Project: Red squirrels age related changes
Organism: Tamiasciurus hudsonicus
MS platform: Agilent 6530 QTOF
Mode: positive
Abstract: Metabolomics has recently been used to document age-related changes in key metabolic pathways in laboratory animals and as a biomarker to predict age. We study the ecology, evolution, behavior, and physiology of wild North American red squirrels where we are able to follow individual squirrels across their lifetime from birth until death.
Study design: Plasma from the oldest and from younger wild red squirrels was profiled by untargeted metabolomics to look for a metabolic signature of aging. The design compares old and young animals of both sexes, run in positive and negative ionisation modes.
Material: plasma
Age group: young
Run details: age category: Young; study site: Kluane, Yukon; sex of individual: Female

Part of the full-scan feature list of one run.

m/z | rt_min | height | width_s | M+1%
875.779 | 26.34 | 3.5e3 | 17 | -
837.676 | 26.34 | 3.0e3 | 12 | -
896.766 | 26.34 | 2.9e3 | 77 | -
787.625 | 26.34 | 2.2e3 | 7 | -
898.726 | 26.34 | 2.1e3 | 18 | -
318.952 | 26.34 | 2.0e3 | 16 | -
819.692 | 26.35 | 1.8e3 | 7 | -
820.671 | 26.35 | 1.7e3 | 5 | -
897.734 | 26.36 | 3.4e3 | 26 | -
825.655 | 26.36 | 1.9e3 | 7 | -
615.504 | 26.36 | 1.9e3 | 6 | -
920.748 | 26.36 | 1.8e3 | 17 | 68
874.785 | 26.37 | 5.0e3 | 19 | -
854.721 | 26.37 | 2.9e3 | 20 | -
445.367 | 26.37 | 2.1e3 | 5 | -
272.949 | 26.38 | 3.1e3 | 20 | -
466.343 | 26.38 | 2.5e3 | 4 | 47
185.112 | 26.38 | 2.4e3 | 12 | -
910.783 | 26.38 | 2.1e3 | 84 | 64
925.513 | 26.38 | 1.9e3 | 6 | -
629.521 | 26.38 | 1.7e3 | 7 | -
182.970 | 26.39 | 6.6e3 | 90 | -
627.536 | 26.39 | 2.9e3 | 96 | -
876.773 | 26.39 | 1.8e3 | 11 | -
689.571 | 26.40 | 3.5e3 | 9 | 55
305.015 | 26.40 | 3.1e3 | 8 | -
849.698 | 26.40 | 2.2e3 | 12 | 65
881.755 | 26.40 | 2.0e3 | 20 | -
867.687 | 26.41 | 2.0e3 | 10 | -
139.983 | 26.42 | 2.6e3 | 18 | -
925.781 | 26.42 | 2.2e3 | 13 | -
886.554 | 26.42 | 2.1e3 | 8 | -
876.757 | 26.42 | 1.7e3 | 5 | -
931.535 | 26.43 | 1.8e3 | 15 | -
305.019 | 26.45 | 2.7e3 | 36 | -
909.552 | 26.46 | 5.7e3 | 53 | -
406.797 | 26.46 | 1.7e3 | 10 | 77
188.979 | 26.47 | 2.6e3 | 180 | -
814.643 | 26.47 | 1.9e3 | 4 | -
931.552 | 26.47 | 1.7e3 | 4 | -
774.638 | 26.48 | 8.3e3 | 8 | 52
824.649 | 26.48 | 3.4e3 | 13 | 60
605.313 | 26.48 | 2.2e3 | 8 | -
911.567 | 26.48 | 1.7e3 | 12 | -
422.299 | 26.48 | 2.2e3 | 9 | -
605.318 | 26.48 | 2.1e3 | 6 | -
847.695 | 26.48 | 2.1e3 | 2 | -
928.583 | 26.48 | 1.9e3 | 4 | 82
732.590 | 26.49 | 5.7e3 | 7 | 52
442.812 | 26.49 | 2.2e3 | 6 | 55
928.572 | 26.49 | 2.0e3 | 7 | 75
861.602 | 26.49 | 1.7e3 | 7 | -
882.591 | 26.50 | 5.3e3 | 7 | 78
867.622 | 26.50 | 4.0e3 | 5 | 66
591.497 | 26.50 | 3.8e3 | 7 | 46
863.633 | 26.50 | 3.7e3 | 12 | -
864.638 | 26.50 | 3.7e3 | 10 | 50
871.622 | 26.50 | 2.2e3 | 6 | -
877.659 | 26.50 | 2.0e3 | 6 | -
872.610 | 26.50 | 1.8e3 | 7 | -
806.614 | 26.50 | 1.8e3 | 5 | 70
886.611 | 26.51 | 3.2e3 | 5 | 75
754.574 | 26.51 | 2.9e3 | 6 | -
798.632 | 26.51 | 2.3e3 | 9 | -
146.958 | 26.51 | 1.9e3 | 27 | -
782.596 | 26.52 | 3.0e3 | 7 | 49
870.606 | 26.53 | 1.7e3 | 4 | -
846.749 | 26.53 | 3.5e3 | 20 | -
144.064 | 26.55 | 2.0e3 | 15 | -
995.663 | 26.56 | 2.6e3 | 7 | 77
185.108 | 26.56 | 2.4e3 | 3 | -
847.739 | 26.56 | 2.3e3 | 8 | -
128.978 | 26.56 | 2.1e3 | 9 | -
862.629 | 26.57 | 6.2e3 | 13 | -
840.649 | 26.57 | 5.9e3 | 12 | 60
290.929 | 26.57 | 2.6e3 | 24 | -
780.580 | 26.57 | 2.5e3 | 9 | 54
832.628 | 26.57 | 2.0e3 | 6 | -
931.537 | 26.57 | 2.0e3 | 40 | -
876.737 | 26.57 | 1.9e3 | 4 | -
641.513 | 26.58 | 3.6e3 | 7 | -
642.548 | 26.58 | 1.8e3 | 6 | 42
838.677 | 26.58 | 2.1e3 | 11 | 51
871.598 | 26.58 | 1.8e3 | 7 | -
414.795 | 26.59 | 3.5e3 | 8 | 54
619.293 | 26.59 | 2.4e3 | 8 | 44
715.584 | 26.59 | 1.8e3 | 6 | -
415.296 | 26.60 | 2.0e3 | 7 | -
888.617 | 26.60 | 1.7e3 | 12 | -
870.587 | 26.61 | 2.7e3 | 9 | -
128.975 | 26.61 | 2.1e3 | 10 | -
872.589 | 26.61 | 1.7e3 | 6 | -
691.531 | 26.62 | 4.6e3 | 8 | 50
874.628 | 26.62 | 4.4e3 | 7 | -
893.629 | 26.62 | 2.5e3 | 6 | 68
935.585 | 26.63 | 2.0e3 | 10 | 69
908.605 | 26.63 | 3.7e3 | 6 | -
436.305 | 26.63 | 1.7e3 | 8 | -
435.305 | 26.64 | 3.5e3 | 6 | 54
618.579 | 26.64 | 3.3e3 | 6 | 50
668.533 | 26.64 | 2.8e3 | 8 | -
147.953 | 26.65 | 2.8e3 | 29 | -
305.016 | 26.65 | 2.8e3 | 7 | -
887.603 | 26.65 | 2.2e3 | 8 | -
628.542 | 26.65 | 2.0e3 | 46 | -
888.639 | 26.65 | 1.9e3 | 10 | -
898.698 | 26.65 | 1.7e3 | 6 | -
185.988 | 26.66 | 3.2e3 | 154 | -
886.558 | 26.66 | 1.8e3 | 4 | -
605.476 | 26.67 | 4.0e3 | 9 | -
715.585 | 26.68 | 2.1e3 | 15 | 60
667.529 | 26.68 | 6.9e3 | 13 | -
721.575 | 26.68 | 2.9e3 | 24 | 55
867.680 | 26.68 | 2.0e3 | 10 | 58
475.319 | 26.69 | 1.9e3 | 40 | -
756.592 | 26.69 | 1.7e3 | 6 | 64
847.746 | 26.70 | 1.8e3 | 10 | -
881.744 | 26.70 | 1.7e3 | 11 | -
717.554 | 26.70 | 1.7e3 | 9 | -
829.667 | 26.71 | 2.3e3 | 11 | -
923.013 | 26.71 | 2.3e3 | 27 | -
924.798 | 26.71 | 2.2e3 | 16 | -
925.754 | 26.71 | 2.1e3 | 13 | -
668.564 | 26.72 | 3.2e3 | 5 | 43
850.647 | 26.72 | 2.3e3 | 11 | -
828.649 | 26.73 | 3.4e3 | 9 | -
640.621 | 26.73 | 3.9e3 | 5 | 48
290.930 | 26.73 | 2.7e3 | 24 | -
898.756 | 26.73 | 2.0e3 | 7 | -
304.948 | 26.73 | 1.8e3 | 5 | -
820.664 | 26.74 | 4.0e3 | 9 | 60
854.723 | 26.74 | 2.8e3 | 30 | -
909.782 | 26.75 | 2.3e3 | 44 | -
749.551 | 26.76 | 5.1e3 | 13 | 57
904.749 | 26.76 | 1.8e3 | 8 | -
577.523 | 26.78 | 2.4e3 | 3 | 37
897.741 | 26.79 | 2.2e3 | 15 | -
899.719 | 26.81 | 5.7e3 | 55 | -
843.670 | 26.81 | 2.4e3 | 15 | -
128.979 | 26.81 | 2.1e3 | 5 | -
810.613 | 26.81 | 1.7e3 | 7 | -
185.112 | 26.82 | 2.5e3 | 7 | -
823.692 | 26.82 | 1.7e3 | 10 | -
139.983 | 26.83 | 2.6e3 | 20 | -
840.650 | 26.83 | 3.8e3 | 10 | -
824.664 | 26.83 | 2.3e3 | 13 | 76
846.727 | 26.83 | 2.3e3 | 5 | 81
898.763 | 26.83 | 1.8e3 | 8 | -
608.598 | 26.83 | 1.7e3 | 8 | -
630.581 | 26.85 | 5.4e3 | 8 | 48
838.638 | 26.86 | 5.4e3 | 14 | -
567.352 | 26.86 | 2.3e3 | 6 | -
144.065 | 26.86 | 1.8e3 | 9 | -
147.954 | 26.87 | 2.6e3 | 63 | -
152.948 | 26.87 | 1.7e3 | 64 | -
782.597 | 26.88 | 2.2e3 | 11 | -
900.718 | 26.89 | 3.4e3 | 54 | -
170.985 | 26.90 | 2.0e3 | 37 | -
886.558 | 26.90 | 1.8e3 | 10 | 76
427.802 | 26.91 | 2.6e3 | 13 | 69
475.324 | 26.91 | 1.8e3 | 26 | -
722.572 | 26.92 | 1.8e3 | 8 | -
158.999 | 26.93 | 3.1e3 | 95 | -
854.716 | 26.93 | 2.1e3 | 10 | -
801.673 | 26.93 | 2.1e3 | 13 | -
122.054 | 26.93 | 1.8e3 | 84 | -
909.548 | 26.94 | 4.5e3 | 76 | -
185.110 | 26.96 | 2.6e3 | 19 | -
631.490 | 26.96 | 2.1e3 | 4 | -
855.721 | 26.96 | 1.7e3 | 14 | -
631.495 | 26.97 | 2.3e3 | 8 | 50
867.692 | 26.97 | 1.7e3 | 13 | 57
758.602 | 26.98 | 2.9e3 | 10 | 53
800.660 | 26.98 | 2.3e3 | 19 | -
924.794 | 26.98 | 2.1e3 | 40 | -
904.750 | 26.98 | 1.6e3 | 16 | -
833.705 | 26.98 | 1.7e3 | 9 | -
920.751 | 26.99 | 2.4e3 | 18 | -
839.689 | 27.00 | 2.5e3 | 6 | 69
745.584 | 27.01 | 2.0e3 | 21 | -
886.552 | 27.01 | 1.7e3 | 10 | -
919.734 | 27.02 | 3.3e3 | 32 | -
304.947 | 27.02 | 1.9e3 | 10 | -
473.434 | 27.03 | 1.8e3 | 3 | -
850.679 | 27.03 | 2.6e3 | 11 | -
128.979 | 27.03 | 2.1e3 | 8 | -
789.679 | 27.04 | 3.3e3 | 7 | 52
393.298 | 27.04 | 3.0e3 | 64 | 26
85.042 | 27.04 | 1.8e3 | 22 | -
146.956 | 27.04 | 1.6e3 | 8 | -
182.971 | 27.06 | 6.1e3 | 17 | -
601.341 | 27.06 | 2.7e3 | 6 | 39
144.065 | 27.06 | 1.9e3 | 6 | -
758.223 | 27.07 | 4.2e3 | 6 | 76
305.018 | 27.07 | 2.9e3 | 30 | -
874.747 | 27.08 | 1.9e3 | 9 | -
787.617 | 27.08 | 1.7e3 | 9 | -
763.179 | 27.08 | 3.6e3 | 7 | 72
159.001 | 27.08 | 2.1e3 | 4 | -
330.251 | 27.08 | 2.1e3 | 6 | 39
